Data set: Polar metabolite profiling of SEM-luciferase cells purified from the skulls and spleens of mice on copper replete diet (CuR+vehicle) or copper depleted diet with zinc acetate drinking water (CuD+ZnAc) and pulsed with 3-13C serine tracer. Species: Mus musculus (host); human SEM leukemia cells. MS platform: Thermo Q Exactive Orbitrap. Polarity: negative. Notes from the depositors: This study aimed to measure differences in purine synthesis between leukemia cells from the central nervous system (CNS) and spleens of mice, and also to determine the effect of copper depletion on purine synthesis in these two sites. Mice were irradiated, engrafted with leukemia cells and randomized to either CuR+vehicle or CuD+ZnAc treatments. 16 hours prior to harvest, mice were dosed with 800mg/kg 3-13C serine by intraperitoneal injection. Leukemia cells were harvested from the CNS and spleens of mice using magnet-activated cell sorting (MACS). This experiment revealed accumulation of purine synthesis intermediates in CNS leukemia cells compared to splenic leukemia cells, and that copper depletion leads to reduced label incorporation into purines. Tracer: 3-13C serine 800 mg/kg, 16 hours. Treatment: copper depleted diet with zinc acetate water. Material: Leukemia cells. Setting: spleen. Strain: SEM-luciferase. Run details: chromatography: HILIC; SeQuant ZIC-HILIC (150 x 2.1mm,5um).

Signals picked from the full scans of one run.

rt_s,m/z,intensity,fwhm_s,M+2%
580,154.948,2.5e5,15,-
580,224.057,2.3e5,26,-
580,219.015,2.0e5,15,-
580,185.046,2.0e5,16,-
581,161.010,1.4e6,81,-
581,437.020,7.8e5,12,-
581,417.054,7.5e5,17,-
581,149.028,5.8e5,15,-
581,243.063,3.0e5,150,-
581,167.035,3.0e5,19,-
581,240.052,1.7e5,8,-
582,154.981,7.8e5,21,-
582,118.999,5.8e5,24,-
582,469.085,1.8e5,19,-
583,415.038,3.0e6,12,-
583,246.975,6.4e5,21,-
583,453.995,4.9e5,16,-
583,98.025,4.9e5,68,-
583,223.025,3.3e5,23,-
583,244.971,3.2e5,13,-
583,200.974,3.0e5,15,-
583,459.001,2.9e5,8,-
583,189.022,2.5e5,19,-
583,246.043,2.3e5,8,-
583,101.036,2.0e5,15,-
583,181.026,1.9e5,13,-
585,365.010,4.2e5,27,-
585,237.125,2.2e5,9,-
585,115.077,1.9e5,19,-
585,100.004,1.6e5,19,-
585,366.971,1.4e5,20,-
586,161.994,2.9e5,15,-
586,233.012,2.7e5,15,-
586,196.062,1.8e5,20,-
586,230.000,1.6e5,9,-
586,200.998,1.4e5,8,-
587,351.094,4.8e5,43,-
587,285.026,3.6e5,39,-
587,327.181,2.8e5,114,-
587,124.023,2.6e5,21,-
587,202.036,2.4e5,7,-
587,279.073,1.8e5,29,-
588,602.989,8.1e5,20,-
588,140.036,4.9e5,151,-
588,154.004,4.8e5,22,-
588,156.031,4.0e5,62,-
589,326.975,5.4e5,14,-
589,159.067,2.6e5,7,-
589,287.042,2.4e5,39,-
589,205.036,2.3e5,7,-
589,171.103,2.2e5,50,-
589,203.057,1.4e5,13,-
590,521.060,4.5e5,19,-
590,135.051,2.3e5,10,-
590,101.061,2.2e5,17,-
590,139.023,2.0e5,23,-
590,229.012,2.0e5,14,-
590,143.035,1.7e5,14,-
592,422.028,2.1e6,23,-
592,103.004,1.6e6,20,-
592,237.989,1.1e6,12,-
592,578.962,8.4e5,32,-
592,185.010,6.7e5,26,-
592,396.971,5.5e5,16,-
592,455.086,3.1e5,10,-
592,378.037,2.9e5,23,-
592,219.979,2.1e5,10,-
592,193.015,2.0e5,12,-
592,154.051,2.0e5,13,-
592,341.110,1.8e5,9,-
592,297.244,1.2e5,12,-
593,322.045,5.4e5,13,-
593,304.992,4.6e5,10,-
593,259.971,4.1e5,13,-
593,230.968,3.8e5,13,-
593,96.972,3.3e5,16,-
593,281.249,2.9e5,28,-
593,408.957,2.6e5,13,-
593,177.020,2.5e5,33,-
593,411.049,2.4e5,16,-
593,352.974,2.2e5,33,-
593,155.035,2.1e5,9,-
593,201.077,1.6e5,6,-
593,410.104,1.6e5,12,-
594,133.014,2.3e6,6,-
594,288.997,1.2e6,13,-
594,292.924,5.0e5,13,-
594,221.082,4.7e5,172,-
594,98.974,4.2e5,20,-
594,86.025,3.8e5,89,-
594,310.979,3.6e5,15,-
594,493.946,3.5e5,13,-
594,198.061,3.3e5,77,-
594,511.076,2.4e5,20,-
594,291.036,2.1e5,44,-
594,494.938,2.0e5,8,-
595,216.929,2.1e6,16,-
595,407.084,5.1e5,37,-
595,493.065,2.9e5,35,-
595,421.041,2.7e5,14,-
595,541.086,2.5e5,13,-
595,537.055,2.3e5,10,-
595,376.042,2.2e5,24,-
595,392.052,2.2e5,17,-
595,379.967,2.2e5,17,-
595,143.072,1.9e5,84,-
595,501.217,1.8e5,7,-
595,248.980,1.8e5,24,-
595,213.078,1.8e5,12,-
595,273.977,1.7e5,16,-
595,102.056,1.5e5,14,-
595,351.058,1.3e5,7,-
596,314.906,8.3e5,15,-
596,337.042,6.5e5,22,-
596,198.918,6.3e5,15,-
596,307.008,4.7e5,15,-
596,158.926,3.7e5,12,-
596,333.060,3.2e5,9,-
596,254.914,2.8e5,17,-
596,232.903,2.2e5,12,-
596,304.983,2.2e5,15,-
596,168.031,2.2e5,85,-
596,136.950,1.4e5,8,-
596,158.018,1.4e5,23,-
597,423.079,3.1e5,21,-
597,187.062,2.8e5,57,-
597,395.084,2.0e5,24,-
597,335.043,1.7e5,9,-
597,266.989,1.5e5,6,-
599,492.944,1.8e6,19,-
599,393.013,1.6e6,15,-
599,395.029,1.2e6,14,-
599,177.004,9.8e5,17,-
599,376.022,6.8e5,14,-
599,273.002,6.1e5,21,-
599,294.984,5.5e5,26,-
599,412.884,5.0e5,15,-
599,392.017,4.9e5,13,-
599,113.036,1.9e5,17,-
599,189.005,1.5e5,8,-
600,377.018,3.2e6,13,-
600,118.952,1.0e6,28,-
600,270.987,5.0e5,23,-
600,132.947,4.5e5,17,-
600,136.962,4.1e5,28,-
600,259.023,3.2e5,16,-
600,394.032,3.2e5,13,-
600,487.202,2.2e5,16,-
600,362.027,1.9e5,9,-
600,215.057,1.6e5,21,-
600,180.953,1.5e5,14,-
600,291.009,1.5e5,8,-
601,366.041,6.6e5,20,-
601,349.042,3.3e5,24,-
601,360.027,3.3e5,15,-
601,183.030,2.1e5,17,-
601,174.963,1.9e5,21,-
601,692.983,1.5e5,15,-
601,219.015,1.5e5,9,-
602,179.057,2.0e6,17,-
602,246.043,2.9e5,49,-
602,123.015,1.9e5,7,-
602,171.067,1.6e5,26,-
602,144.997,1.6e5,20,-
602,410.104,1.4e5,7,-
603,349.023,1.5e6,21,-
603,333.028,1.5e6,12,-
603,361.023,1.3e6,16,-
603,463.074,3.9e5,9,-
603,332.032,3.5e5,15,-
603,348.027,3.2e5,24,-
603,172.002,3.0e5,23,-
603,197.971,2.8e5,46,-
603,382.966,2.5e5,22,-
603,336.888,2.2e5,20,-
603,140.983,2.0e5,12,-
603,156.013,1.9e5,22,-
603,372.027,1.6e5,12,-
603,200.998,1.6e5,12,-
604,317.033,1.1e6,14,-
604,316.037,2.6e5,12,-
604,315.017,2.3e5,9,-
604,350.043,1.8e5,10,-
604,279.036,1.7e5,9,-
604,95.014,1.7e5,16,-
606,309.047,4.9e5,15,-
606,307.031,4.9e5,14,-
606,275.022,4.2e5,7,-
606,319.012,4.1e5,10,-
606,119.017,3.3e5,14,-
606,137.028,2.9e5,13,-
606,159.067,2.2e5,22,-
606,112.004,2.2e5,16,-
606,125.900,2.1e5,8,-
606,135.051,1.8e5,19,-
606,485.186,1.6e5,7,-
606,227.022,1.5e5,14,-
606,206.164,1.5e5,10,-
607,303.037,1.9e6,27,-
607,187.025,3.7e5,57,-
607,347.027,2.6e5,13,-
607,305.033,2.6e5,13,-
607,273.073,2.1e5,14,-
607,459.079,1.7e5,7,-
607,82.030,1.7e5,12,-
608,373.023,4.5e5,19,-
608,301.021,4.2e5,17,-
608,118.051,2.0e5,15,-
608,193.992,1.9e5,7,-
608,125.036,1.9e5,8,-
608,369.058,1.6e5,7,-
609,100.986,9.1e5,458,-
609,265.057,7.9e5,21,-
609,446.058,4.3e5,13,-
609,273.026,3.2e5,16,-
609,391.090,2.9e5,17,-
609,345.059,1.9e5,9,-
609,211.025,1.9e5,27,-
609,221.155,1.8e5,7,-
610,197.978,1.2e6,55,-
610,461.059,4.6e5,16,-
610,263.041,3.3e5,27,-
610,281.052,2.1e5,14,-
610,224.057,1.8e5,9,-
610,417.069,1.6e5,17,-
610,236.106,1.6e5,13,-
611,568.984,6.6e5,19,-
611,213.041,3.8e5,14,-
611,263.005,3.0e5,13,-
611,265.021,2.5e5,17,-
611,499.202,2.3e5,20,-
611,377.074,2.2e5,51,-
611,189.005,1.8e5,9,-
611,433.063,1.8e5,17,-
611,362.994,1.7e5,8,-
611,405.069,1.5e5,9,-
612,445.055,3.0e6,13,-
612,174.013,1.1e6,22,-
612,198.005,4.3e5,38,-
612,195.030,4.0e5,16,-
612,451.074,2.7e5,8,-
612,278.061,2.4e5,10,-
612,135.045,2.3e5,60,-
612,154.994,2.2e5,17,-
612,185.046,2.1e5,8,-
612,136.004,1.9e5,16,-
612,190.012,1.8e5,19,-
612,130.051,1.6e5,8,-
612,351.058,1.6e5,10,-
612,143.035,1.5e5,13,-
612,205.036,1.4e5,15,-
612,192.031,1.0e5,8,-
614,380.065,8.0e5,10,-
614,257.031,5.9e5,17,-
614,175.033,5.7e5,15,-
614,276.988,3.9e5,64,-
614,304.040,2.4e5,23,-
614,379.069,2.3e5,20,-
614,313.165,2.1e5,23,-
614,125.900,2.0e5,7,-
614,87.020,1.9e5,27,-
614,167.005,1.9e5,10,-
614,101.061,1.8e5,24,-
614,168.991,1.7e5,6,-
614,481.065,1.6e5,24,-
614,410.103,1.4e5,10,-
614,388.022,1.4e5,8,-
614,163.077,1.3e5,8,-
614,381.105,1.2e5,9,-
615,157.015,1.1e6,100,-
615,389.018,7.5e5,19,-
615,332.063,3.6e5,12,-
615,319.032,2.3e5,29,-
615,285.026,2.2e5,21,-
615,226.997,1.8e5,17,-
615,176.034,1.8e5,20,-
615,154.948,1.5e5,14,-
615,366.971,1.5e5,13,-
615,181.026,1.4e5,10,-
616,381.032,2.9e5,41,-
616,409.033,1.9e5,8,-
616,277.145,1.6e5,8,-
617,249.062,5.6e5,13,-
617,394.017,2.8e5,13,-
617,352.974,1.4e5,5,-
618,477.071,6.8e5,20,-
618,365.085,5.9e5,22,-
618,392.017,4.1e5,13,-
618,348.956,2.7e5,27,-
618,298.157,2.0e5,17,-
619,399.043,2.6e5,35,-
619,197.911,2.6e5,24,-
619,113.036,2.0e5,23,-
619,424.952,1.9e5,13,-
619,144.997,1.8e5,12,-
619,201.982,1.6e5,10,-
621,602.989,9.2e5,33,-
621,247.046,5.8e5,20,-
621,96.009,4.0e5,26,-
621,310.989,3.2e5,20,-
621,261.026,3.0e5,22,-
621,519.191,2.5e5,28,-
621,218.039,2.1e5,14,-
621,299.880,2.0e5,12,-
621,203.020,1.9e5,22,-
621,125.901,1.7e5,51,-
621,114.937,1.3e5,12,-
621,93.035,1.1e5,10,-
622,459.002,8.5e5,15,-
622,279.053,7.3e5,17,-
622,480.983,2.7e5,13,-
622,230.001,2.3e5,19,-
622,173.082,2.2e5,86,-
622,164.057,2.1e5,7,-
622,81.046,1.4e5,16,-
623,75.009,2.5e6,7,-
623,72.993,1.3e6,19,-
623,326.974,9.2e5,17,-
623,423.054,9.0e5,16,-
623,95.980,8.3e5,216,-
623,438.023,6.5e5,12,-
623,483.045,5.0e5,16,-
623,134.989,4.7e5,17,-
623,452.994,4.1e5,13,-
623,115.040,3.5e5,35,-
623,172.986,3.3e5,17,-
623,416.041,3.3e5,14,-
623,363.069,2.8e5,20,-
623,135.020,2.5e5,31,-
623,91.717,2.3e5,8,-
623,331.032,2.0e5,40,-
623,158.017,1.6e5,12,-
623,154.049,1.4e5,8,-
624,101.025,2.6e6,29,-
624,217.036,1.7e6,20,-
624,456.994,8.4e5,15,-
624,154.003,4.7e5,61,-
624,304.983,3.9e5,21,-
624,556.980,3.4e5,15,-
624,260.993,2.9e5,27,-
624,603.991,2.8e5,31,-
624,153.031,2.6e5,47,-
624,166.051,2.1e5,19,-
624,153.945,1.6e5,14,-
624,151.040,1.5e5,8,-
625,351.039,2.1e6,21,-
625,307.049,1.0e6,17,-
625,153.991,5.6e5,47,-
625,333.020,2.5e5,48,-
625,106.998,2.1e5,7,-
625,423.255,1.7e5,13,-
625,102.056,1.3e5,9,-
626,415.038,2.2e6,15,-
626,157.012,2.2e6,17,-
626,566.053,7.3e5,12,-
626,350.042,6.6e5,19,-
626,244.971,4.5e5,13,-
626,207.005,4.3e5,15,-
626,311.063,4.2e5,17,-
626,227.202,3.2e5,143,-
626,202.036,2.8e5,28,-
626,105.758,2.7e5,15,-
626,163.077,2.5e5,17,-
626,335.044,2.3e5,64,-
626,239.004,2.1e5,26,-
626,139.976,1.9e5,34,-
626,127.999,1.9e5,28,-
626,82.030,1.4e5,8,-
628,89.006,5.0e5,12,-
628,533.207,3.2e5,21,-
628,306.052,3.1e5,15,-
628,317.052,1.9e5,10,-
628,130.051,1.9e5,10,-
628,154.981,1.8e5,19,-
628,342.949,1.4e5,6,-
629,282.021,1.0e6,9,-
629,396.971,4.6e5,31,-
629,116.960,2.3e5,101,-
629,285.026,2.3e5,9,-
629,224.057,2.1e5,85,-
629,587.032,2.0e5,8,-
629,179.035,1.8e5,23,-
629,177.020,1.7e5,10,-
629,139.023,1.5e5,15,-
630,565.050,3.4e6,14,-
630,135.073,4.1e5,9,-
630,254.972,2.1e5,43,-
630,269.132,2.0e5,34,-
630,297.244,1.8e5,20,-
630,241.218,1.8e5,17,-
630,328.938,1.5e5,15,-
631,195.051,5.9e5,22,-
631,180.031,2.3e5,100,-
631,148.994,1.6e5,14,-
631,152.981,1.5e5,13,-
631,241.036,1.4e5,12,-
632,261.949,2.1e6,19,15
632,357.971,3.4e5,9,-
632,294.180,3.0e5,22,-
632,115.077,3.0e5,58,-
